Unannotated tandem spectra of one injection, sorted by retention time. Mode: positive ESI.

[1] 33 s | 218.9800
84.9598(1); 134.9989(3); 153.0095(2); 162.9939(3); 172.9781(2); 182.9616(1); 190.9888(19); 195.9735(2); 200.9730(13); 218.9839(100)

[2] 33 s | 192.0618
100.0244(14); 105.0033(6); 110.0087(10); 118.0350(4); 119.0493(4); 128.0193(100); 146.0299(19); 151.0353(5)

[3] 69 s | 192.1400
88.0217(12); 119.9937(100)

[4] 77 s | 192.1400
88.0217(11); 119.9937(100); 192.1383(4)

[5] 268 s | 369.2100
87.0442(36); 99.0442(75); 145.1016(28); 157.1017(35); 161.0962(27); 173.0963(34); 189.0910(33); 199.1117(31); 201.0913(29); 203.1065(31)
213.0921(31); 217.1226(31); 227.1074(33); 231.1022(33); 245.1177(43); 259.1330(33); 273.1129(39); 287.1285(43); 291.1246(31); 305.1401(42)
319.1235(31); 320.1122(31); 333.1344(41); 334.1341(36); 337.1377(44); 351.1471(57); 352.1427(57); 369.2075(100)

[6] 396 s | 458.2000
89.0597(37); 117.0548(100); 199.1122(36); 215.1074(38); 229.1230(43); 243.1020(39); 257.1178(46); 275.1279(39); 285.1122(50); 299.1277(39)
303.1229(53); 313.1428(38); 317.1386(59); 331.1179(54); 335.1491(38); 345.1336(56); 345.1706(40); 349.1281(46); 363.1442(86); 373.1684(40)
377.1617(56); 381.1544(36); 391.1349(73); 391.1772(36); 395.1705(48); 409.1471(77); 423.1575(79); 441.1729(40)

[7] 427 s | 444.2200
135.0809(37); 187.1119(37); 229.1227(47); 257.1187(42); 271.1330(65); 275.1278(39); 285.1143(38); 289.1074(49); 289.1438(46); 299.1272(51)
303.1223(50); 303.1590(40); 313.1436(42); 317.1387(77); 331.1540(68); 335.1486(54); 345.1334(39); 349.1285(41); 349.1650(72); 359.1497(60)
367.1361(38); 367.1799(45); 377.1611(100); 391.1760(46); 395.1320(44); 395.1751(91); 409.1457(46); 409.1914(84)

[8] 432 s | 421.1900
93.0700(19); 99.0443(44); 107.0858(20); 119.0855(23); 145.1015(19); 161.0962(22); 183.1173(20); 199.1116(23); 203.1065(20); 219.0994(38)
223.1133(19); 227.1064(19); 241.1230(22); 255.1375(22); 265.1230(22); 269.1178(31); 269.1505(23); 283.1331(29); 297.1485(23); 325.1435(26)
329.1388(20); 343.1547(39); 357.1730(22); 371.1486(20); 385.1642(19); 389.1595(22); 403.1714(42); 421.1853(100)

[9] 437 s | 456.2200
87.0443(62); 101.0599(48); 117.0548(64); 155.1067(42); 177.0916(55); 199.1121(61); 203.1070(40); 227.1074(74); 241.1237(53); 259.1333(44)
269.1170(59); 283.1326(66); 287.1278(50); 297.1123(41); 301.1438(63); 311.1279(43); 315.1538(40); 329.1386(83); 343.1545(70); 347.1497(54)
357.1326(40); 361.1652(82); 371.1476(47); 379.1793(42); 389.1591(91); 407.1744(100); 421.1869(85); 439.2012(59)

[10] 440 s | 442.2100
89.0599(95); 99.0442(71); 133.0861(70); 143.1070(44); 155.1067(43); 245.1178(37); 259.1329(37); 283.1333(39); 287.1281(50); 301.1435(59)
315.1230(66); 319.1178(40); 319.1494(41); 329.1391(62); 329.1753(47); 333.1337(54); 343.1545(40); 347.1494(87); 357.1692(41); 361.1662(42)
365.1601(65); 375.1422(86); 375.1871(43); 379.1761(42); 393.1520(100); 407.1646(80); 407.2102(39); 425.1769(48)

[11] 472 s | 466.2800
95.0857(33); 99.0441(34); 107.0856(31); 111.0440(44); 121.1016(39); 145.1015(39); 161.0964(32); 171.1169(32); 201.1121(34); 215.1281(71)
307.1691(31); 311.1642(35); 325.1797(37); 343.1551(31); 353.1759(55); 357.1333(32); 367.1902(30); 371.1861(51); 385.2021(42); 399.1846(67)
413.1969(44); 417.1507(33); 417.1997(56); 431.2110(87); 447.3471(37); 448.2734(100); 449.1666(40); 449.2225(38)

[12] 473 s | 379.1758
109.0649(26); 119.0857(29); 145.1013(27); 157.1015(30); 159.1169(27); 171.1169(37); 173.0965(28); 199.1121(29); 213.1281(27); 227.1071(31)
241.1231(35); 255.1379(29); 259.1338(38); 269.1175(27); 273.1486(29); 283.1324(34); 283.1685(26); 287.1283(39); 301.1434(53); 301.1797(29)
319.1542(34); 329.1385(30); 333.1698(27); 344.0773(51); 347.1478(41); 361.1639(29); 361.2017(28); 379.1707(100)

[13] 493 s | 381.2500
79.0546(11); 81.0702(17); 93.0700(19); 95.0856(14); 97.0649(9); 105.0701(13); 107.0858(12); 109.0649(8); 119.0857(11); 121.0650(10)
121.1014(13); 123.0808(7); 131.0856(8); 133.1013(10); 135.0804(7); 145.1014(10); 147.0804(8); 157.1015(7); 159.1169(9); 161.0965(7)
177.1278(16); 205.1590(7); 229.1226(7); 271.1342(7); 285.1497(7); 303.1602(8); 331.1553(7); 381.2479(100)

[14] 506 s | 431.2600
81.0702(9); 83.0493(8); 85.0651(13); 87.0807(10); 93.0701(11); 95.0857(9); 105.0701(7); 105.0912(17); 107.0857(12); 109.0649(10)
109.1012(9); 119.0856(11); 121.1014(8); 123.0809(13); 133.1015(7); 135.0805(9); 137.0965(8); 149.0963(9); 157.1018(8); 159.0809(8)
159.1173(9); 185.0963(7); 211.1128(7); 307.1702(7); 327.2278(17); 371.1862(8); 413.2349(7); 431.2607(100)

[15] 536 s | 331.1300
93.0699(36); 99.0441(100); 107.0856(37); 109.1012(66); 111.0442(35); 111.1169(46); 119.0856(44); 145.1016(37); 151.0757(38); 157.1010(38)
159.0805(59); 159.1172(36); 161.0967(37); 171.1171(37); 183.1170(39); 185.0964(53); 197.0950(35); 197.1324(37); 211.1125(47); 225.1284(37)
225.1640(35); 229.1188(39); 253.1595(35); 271.1305(40); 271.1696(40); 285.1833(43); 299.1321(36); 313.1776(89)

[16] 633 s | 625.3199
81.0699(4); 83.0857(6); 91.0542(4); 93.0699(6); 95.0491(10); 95.0857(9); 107.0856(5); 109.1010(4); 111.0441(10); 115.0760(5)
119.0858(5); 121.0647(4); 123.1170(4); 129.0546(4); 133.1009(8); 135.0809(5); 135.1167(6); 147.0805(9); 147.1170(9); 171.1168(4)
183.0637(10); 197.1324(4); 201.1121(4); 215.1277(9); 383.1657(5); 437.2148(4); 465.2454(11); 625.3154(100)

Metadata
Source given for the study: environmental samples
MS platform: Q Exactive
Setting: coral reef, Moorea
Material: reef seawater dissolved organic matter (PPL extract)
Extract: solid-phase extraction (PPL)
Project: Environmental Metabolomics from coral reef DOM from Moorea
